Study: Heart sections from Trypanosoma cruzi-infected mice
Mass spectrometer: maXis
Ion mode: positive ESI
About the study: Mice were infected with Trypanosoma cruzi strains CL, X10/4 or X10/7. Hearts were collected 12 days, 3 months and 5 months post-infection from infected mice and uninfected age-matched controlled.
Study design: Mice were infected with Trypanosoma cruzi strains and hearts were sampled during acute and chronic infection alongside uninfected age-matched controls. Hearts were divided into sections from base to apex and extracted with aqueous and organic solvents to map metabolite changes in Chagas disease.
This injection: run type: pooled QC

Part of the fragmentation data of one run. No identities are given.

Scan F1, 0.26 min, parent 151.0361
>33%: 105.003, 123.014, 86.994, 128.020, 82.013 | 8-33%: 100.022, 118.032, 146.031, 106.003, 96.988, 83.015, 125.033, 88.990, 119.035, 110.008 | <8%: 151.038, 102.023, 129.021

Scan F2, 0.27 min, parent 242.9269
>33%: 162.994, 218.985 | 8-33%: 241.159, 144.982, 190.988, 153.010, 219.987, 86.996, 196.099, 181.005, 164.991, 146.982, 135.003, 163.986, 164.081, 154.967, 126.973, 184.959

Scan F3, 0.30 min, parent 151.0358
>33%: 105.004, 123.014, 118.036, 100.024, 146.030, 86.993 | 8-33%: 128.019, 82.015, 87.995 | <8%: 110.009, 134.061, 106.065, 106.006, 84.045, 127.999, 88.990, 123.042, 81.072

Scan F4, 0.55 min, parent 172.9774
>33%: 84.958 | 8-33%: 102.970, 136.932, 114.971, 105.934, 151.954, 118.941, 99.003, 90.950, 154.941, 126.920, 90.902, 108.917, 119.000, 136.959, 119.950, 142.082, 89.903

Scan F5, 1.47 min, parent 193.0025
>33%: 84.959, 107.050 | 8-33%: 91.006, 90.903, 105.045, 149.023, 154.966, 123.046, 106.943, 128.939, 135.033, 100.990, 102.971, 134.974, 100.942 | <8%: 123.077, 166.961

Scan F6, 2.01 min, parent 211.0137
>33%: 84.960, 136.951, 102.970 | 8-33%: 90.947, 74.951, 107.948, 118.942, 120.981, 126.970, 79.053, 108.961, 150.972, 125.961, 121.094, 153.957 | <8%: 204.949, 154.964, 79.016

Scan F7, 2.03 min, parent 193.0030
>33%: 84.960 | 8-33%: 135.044, 119.004, 118.945, 83.049, 79.053, 100.990, 136.952, 95.046, 105.937, 88.969, 74.974, 154.940, 163.975, 107.052, 102.968, 156.984, 161.060

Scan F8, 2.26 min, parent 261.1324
>33%: 261.133, 84.078 | 8-33%: 81.070, 124.083, 120.080, 105.043, 178.951, 202.120, 82.978, 110.100, 109.059, 123.079, 84.049, 184.069, 123.120, 117.071, 177.041, 183.122

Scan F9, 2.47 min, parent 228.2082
>33%: 95.050, 79.052, 81.071, 183.152, 191.105, 172.984, 119.083, 95.085, 162.986, 117.945, 104.067, 120.997, 173.086, 157.016, 85.066, 164.066 | 8-33%: 126.025, 131.083

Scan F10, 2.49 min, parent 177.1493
>33%: 91.054, 79.055 | 8-33%: 105.044, 119.048, 132.088, 161.059, 94.006, 104.942, 143.080, 144.095, 135.080, 165.098, 173.009, 92.058, 116.057, 122.068, 95.007, 117.071

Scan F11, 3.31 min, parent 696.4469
>33%: 184.075 | 8-33%: 86.096, 125.000 | <8%: 185.077, 646.411, 696.443, 98.984

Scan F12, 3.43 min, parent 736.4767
>33%: 184.074 | 8-33%: 86.096, 125.000 | <8%: 185.078, 686.440

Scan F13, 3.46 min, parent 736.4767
>33%: 184.074 | 8-33%: 86.096, 125.000 | <8%: 185.077, 81.033, 686.441, 87.100

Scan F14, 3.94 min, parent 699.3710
>33%: 184.074 | 8-33%: 125.000, 86.096, 439.342 | <8%: 81.070, 185.079, 109.100, 123.117, 440.346, 83.085, 341.315, 79.054, 85.099, 543.408, 99.043

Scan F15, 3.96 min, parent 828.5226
>33%: 184.074 | 8-33%: 86.096, 125.000 | <8%: 185.078, 79.053

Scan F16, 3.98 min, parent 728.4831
>33%: 184.074 | 8-33%: 86.096, 125.000 | <8%: 185.077, 728.492, 465.356, 104.107, 81.069, 143.012, 95.086

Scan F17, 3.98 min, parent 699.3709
>33%: 184.075, 86.096 | 8-33%: 125.001, 439.343, 99.042, 95.084 | <8%: 185.076, 440.350, 81.069, 98.984, 543.401, 109.103, 93.072, 81.031, 107.048, 91.054, 155.109, 109.063

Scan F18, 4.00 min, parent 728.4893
>33%: 184.074 | 8-33%: 86.096, 125.000 | <8%: 185.076, 104.108, 81.068

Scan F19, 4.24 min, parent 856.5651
>33%: 184.074 | 8-33%: 86.096, 125.000 | <8%: 185.077, 104.107

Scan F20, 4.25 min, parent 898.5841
>33%: 184.074 | 8-33%: 86.097, 125.000 | <8%: 185.078

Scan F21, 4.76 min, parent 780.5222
>33%: 184.074 | 8-33%: 86.096, 125.000 | <8%: 185.077, 91.054, 81.069, 93.070, 95.085, 98.984, 79.053

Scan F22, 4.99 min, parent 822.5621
>33%: 184.074 | 8-33%: 86.096, 125.000 | <8%: 185.077

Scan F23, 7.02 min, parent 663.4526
>33%: 327.078, 383.141, 439.205, 495.268, 251.047 | 8-33%: 551.327, 147.118, 496.277, 328.085, 552.338, 440.208, 384.139, 608.395 | <8%: 607.386, 307.115, 91.055, 119.087, 105.070

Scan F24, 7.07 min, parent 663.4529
>33%: 439.204, 327.078, 495.264, 383.142, 251.047, 551.329 | 8-33%: 147.118, 607.393, 496.267, 552.329, 440.207, 328.079, 384.146, 608.397, 91.054 | <8%: 184.075, 441.213, 252.052

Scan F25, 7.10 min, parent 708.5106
>33%: 495.265, 439.203, 327.078, 383.141, 551.328, 607.391 | 8-33%: 496.268, 663.454, 440.208, 251.047, 328.081, 384.145, 608.395, 147.117, 552.330, 708.512, 664.456 | <8%: 307.109

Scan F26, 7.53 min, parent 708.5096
>33%: 495.262, 439.202, 327.079, 607.389, 551.328, 383.141 | 8-33%: 608.390, 496.269, 552.339, 251.048, 663.458, 184.074, 384.141, 147.117, 440.204, 708.506, 328.078, 664.449

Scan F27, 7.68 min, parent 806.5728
>33%: 184.075 | 8-33%: 86.097, 125.000 | <8%: 185.078, 146.983

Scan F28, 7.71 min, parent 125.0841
>33%: 83.061, 108.066 | 8-33%: 107.058

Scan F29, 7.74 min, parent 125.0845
>33%: 83.060, 81.048 | 8-33%: 110.089

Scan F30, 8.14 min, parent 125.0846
>33%: 83.060 | 8-33%: 84.055, 107.059, 110.085

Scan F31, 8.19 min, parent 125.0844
>33%: 83.060, 125.084 | 8-33%: 81.050

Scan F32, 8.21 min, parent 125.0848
>33%: 125.084, 83.059, 97.040, 83.085, 107.063

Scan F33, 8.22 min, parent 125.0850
>33%: 83.062, 125.085, 107.060

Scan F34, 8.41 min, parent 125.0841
>33%: 83.062, 125.081, 84.050, 85.048 | 8-33%: 108.061

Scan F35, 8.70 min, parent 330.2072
>33%: 124.088 | 8-33%: 107.059, 207.126, 83.057, 119.096, 165.118, 84.049, 158.997, 149.084, 108.041 | <8%: 230.141, 206.141, 88.073, 148.089, 126.935, 231.121

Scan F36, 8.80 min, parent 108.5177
>33%: 97.010, 106.016, 88.004 | 8-33%: 99.006, 98.011, 107.012 | <8%: 104.950, 76.934, 102.943

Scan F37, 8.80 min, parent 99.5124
>33%: 98.010, 97.009, 92.947, 90.003

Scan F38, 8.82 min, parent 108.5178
>33%: 106.014, 97.009 | 8-33%: 74.938, 98.007, 107.011, 91.963, 92.947 | <8%: 91.095

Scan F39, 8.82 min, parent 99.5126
>33%: 97.011, 88.004 | 8-33%: 98.006, 92.949

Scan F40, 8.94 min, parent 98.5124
>33%: 96.010, 90.947, 87.004, 97.010 | 8-33%: 88.004, 86.006, 84.944, 95.013, 74.938, 92.945 | <8%: 88.092

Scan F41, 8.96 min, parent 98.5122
>33%: 96.010, 87.005, 90.948 | 8-33%: 97.008 | <8%: 89.002, 83.005, 77.999, 88.004, 96.942, 89.955, 94.857, 84.002

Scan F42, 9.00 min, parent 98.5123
>33%: 87.004, 96.009 | 8-33%: 90.946, 97.012 | <8%: 91.945, 85.001, 86.966, 86.006, 95.955, 74.942, 86.940

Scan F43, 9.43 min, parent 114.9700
>33%: 90.948 | 8-33%: 108.957, 100.943, 80.014, 74.939 | <8%: 92.950, 82.965, 110.973
